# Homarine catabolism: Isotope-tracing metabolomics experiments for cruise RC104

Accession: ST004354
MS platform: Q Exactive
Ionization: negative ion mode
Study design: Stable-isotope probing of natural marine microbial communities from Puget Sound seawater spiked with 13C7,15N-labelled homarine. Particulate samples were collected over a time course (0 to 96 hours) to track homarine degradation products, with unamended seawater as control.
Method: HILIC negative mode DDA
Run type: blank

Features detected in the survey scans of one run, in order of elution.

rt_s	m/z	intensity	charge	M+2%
117	115.9194	2.0e4	-	-
117	361.1170	2.0e4	-	-
117	216.8529	1.5e4	-	-
118	108.4220	2.5e4	-	-
118	239.0920	1.6e4	-	-
118	71.0125	1.3e4	-	-
119	61.1150	8.6e4	-	-
119	211.2793	4.4e4	-	-
119	112.9843	3.6e4	-	-
119	241.1077	1.9e4	-	-
119	156.9955	1.8e4	-	-
119	419.2071	1.4e4	-	-
119	312.9761	1.3e4	-	-
119	291.1599	1.2e4	-	-
121	242.1757	1.1e5	1	-
121	329.1238	3.1e4	-	-
121	182.9633	2.4e4	-	-
121	337.3304	1.6e4	-	-
121	61.0029	1.4e4	-	-
122	183.0113	1.0e5	-	-
122	114.9328	7.5e4	-	-
122	118.9256	4.6e4	-	-
122	107.9219	4.4e4	-	-
122	61.0150	2.5e4	-	-
122	62.9928	1.2e4	-	-
123	145.0859	2.8e4	-	-
123	289.1443	1.3e4	-	-
125	247.0042	1.5e4	-	-
125	61.0074	1.2e4	-	-
126	195.9051	1.7e4	-	-
127	157.0859	2.5e4	-	-
127	136.8905	2.2e4	-	-
127	212.1238	1.6e4	-	-
127	287.1135	1.5e4	-	-
127	514.3235	1.3e4	-	-
129	134.8935	6.4e4	-	-
129	193.1073	4.4e4	-	-
129	255.0871	3.3e4	-	-
129	105.0544	2.3e4	-	-
129	317.0909	2.0e4	-	-
129	165.0911	1.3e4	-	-
129	156.9201	1.2e4	-	-
130	212.1307	4.2e4	-	-
130	163.0754	1.5e4	-	-
130	208.0113	1.3e4	-	-
131	212.0546	9.6e4	-	-
131	98.9545	3.8e4	-	-
131	243.0871	1.6e4	-	-
133	171.1017	8.4e4	-	-
133	180.0326	4.6e4	-	-
133	138.9093	3.5e4	-	-
133	375.1293	2.8e4	-	-
133	228.1600	2.5e4	-	-
133	217.0416	2.4e4	-	-
133	244.8743	1.7e4	-	-
133	171.1130	1.6e4	-	-
133	160.9533	1.4e4	-	-
133	181.0167	1.4e4	-	-
133	188.9506	1.3e4	-	-
134	154.0863	4.8e4	-	-
134	193.1074	4.2e4	-	-
134	211.0970	2.4e4	-	-
134	158.9553	1.4e4	-	-
135	212.1323	3.2e4	-	-
135	178.9020	2.7e4	-	-
135	514.2837	1.2e4	-	-
137	145.0508	7.9e4	-	-
137	133.0508	4.4e4	-	-
137	183.1018	3.8e4	-	-
137	157.0509	3.3e4	-	-
137	287.1286	3.0e4	-	-
137	74.9895	2.9e4	-	-
137	163.0613	2.5e4	-	-
137	360.2389	1.9e4	-	-
137	164.0343	1.8e4	-	-
137	87.0074	1.5e4	-	-
137	107.0367	1.4e4	-	-
138	199.0064	1.0e5	1	-
138	141.0003	7.6e4	-	-
138	129.0545	3.1e4	-	-
138	92.0203	2.6e4	-	-
138	93.0176	1.8e4	-	-
138	76.9867	1.8e4	-	-
138	153.0183	1.6e4	-	-
139	305.1239	7.8e4	1	-
139	163.0391	3.5e4	-	-
139	169.0132	1.8e4	-	-
139	117.0446	1.4e4	-	-
139	160.0506	1.3e4	-	-
140	225.1603	9.2e4	-	-
140	213.0429	7.4e4	-	-
140	65.0132	5.5e4	-	-
140	111.0551	5.2e4	-	-
140	224.9845	4.7e4	-	-
140	68.0129	4.1e4	-	-
140	241.0713	3.7e4	-	-
140	65.9972	3.2e4	-	-
140	134.0712	2.7e4	-	-
140	337.1503	1.8e4	-	-
140	189.1124	1.7e4	-	-
140	107.0489	1.6e4	-	-
140	132.0191	1.5e4	-	-
140	110.0235	1.3e4	-	-
142	61.1149	8.9e4	-	-
142	180.0328	4.3e4	-	-
142	211.2796	3.8e4	-	-
142	212.0180	3.8e4	-	-
142	379.1151	3.7e4	2	-
142	61.0162	2.5e4	-	-
142	134.0059	2.4e4	-	-
142	223.0606	2.1e4	-	-
142	273.0978	2.0e4	-	-
142	202.1079	2.0e4	-	-
142	345.1704	1.6e4	-	-
142	155.0704	1.5e4	-	-
143	261.1341	9.9e4	-	-
143	135.0440	8.6e4	-	-
143	215.1177	7.0e4	-	-
143	143.0702	6.3e4	-	-
143	185.0811	6.0e4	-	-
143	199.1045	5.1e4	-	-
143	187.0603	4.7e4	-	-
143	431.2435	4.1e4	-	-
143	349.2017	3.9e4	-	-
143	201.0760	3.5e4	-	-
143	169.0861	3.4e4	-	-
143	159.0655	3.3e4	-	-
143	215.1098	3.2e4	-	-
143	138.0185	3.0e4	-	-
143	173.0814	2.7e4	-	-
143	215.0919	2.5e4	-	-
143	403.2118	2.3e4	-	-
143	257.1028	2.3e4	-	-
143	169.0497	2.3e4	-	-
143	187.0968	2.3e4	-	-
143	125.0596	2.1e4	-	-
143	179.0705	2.1e4	-	-
143	229.0713	1.9e4	-	-
143	431.2067	1.8e4	-	-
143	183.0657	1.7e4	-	-
143	173.0452	1.6e4	-	-
143	111.0439	1.3e4	-	-
143	161.0816	1.3e4	-	-
145	199.0605	1.1e5	-	-
145	415.2122	5.3e4	-	-
145	215.0993	4.8e4	-	-
145	171.0652	4.3e4	-	-
145	83.0489	3.6e4	-	-
145	259.0821	3.6e4	-	-
145	314.0840	3.1e4	-	-
145	238.1273	3.0e4	-	-
145	115.0388	3.0e4	-	-
145	193.1046	2.9e4	-	-
145	243.0870	2.7e4	-	-
145	137.0346	2.5e4	-	-
145	200.0937	2.5e4	-	-
145	181.0861	2.5e4	-	-
145	151.0390	2.4e4	-	-
145	137.0233	2.2e4	-	-
145	365.1966	1.7e4	-	-
145	177.0184	1.7e4	-	-
145	61.0255	1.7e4	-	-
145	116.0242	1.6e4	-	-
145	127.0752	1.4e4	-	-
145	141.0182	1.3e4	-	-
146	121.0507	1.0e5	-	-
146	136.0505	8.2e4	-	-
146	265.1290	8.0e4	-	-
146	148.0505	7.6e4	-	-
146	122.0347	6.3e4	-	-
146	134.0348	6.1e4	-	-
146	107.0238	5.4e4	-	-
146	118.0398	5.2e4	-	-
146	163.0616	5.2e4	-	-
146	130.0399	5.0e4	-	-
146	124.0504	4.9e4	-	-
146	105.9882	4.8e4	-	-
146	131.0351	4.6e4	-	-
146	171.0669	4.6e4	-	-
146	110.0347	4.5e4	-	-
146	97.0394	4.3e4	-	-
146	66.0085	3.9e4	-	-
146	93.0081	3.4e4	-	-
146	114.0184	3.2e4	-	-
146	108.0554	3.2e4	-	-
146	90.0085	3.1e4	-	-
146	121.0395	2.9e4	-	-
146	144.0556	2.6e4	-	-
146	135.0665	2.5e4	-	-
146	175.0617	2.2e4	-	-
146	123.0188	1.9e4	-	-
146	172.0619	1.9e4	-	-
146	135.0552	1.8e4	-	-
146	198.0780	1.7e4	-	-
146	164.0455	1.7e4	-	-
146	190.0726	1.5e4	-	-
146	116.0340	1.3e4	-	-
146	140.0454	1.2e4	-	-
147	209.0448	7.7e4	-	-
147	357.0614	6.1e4	-	-
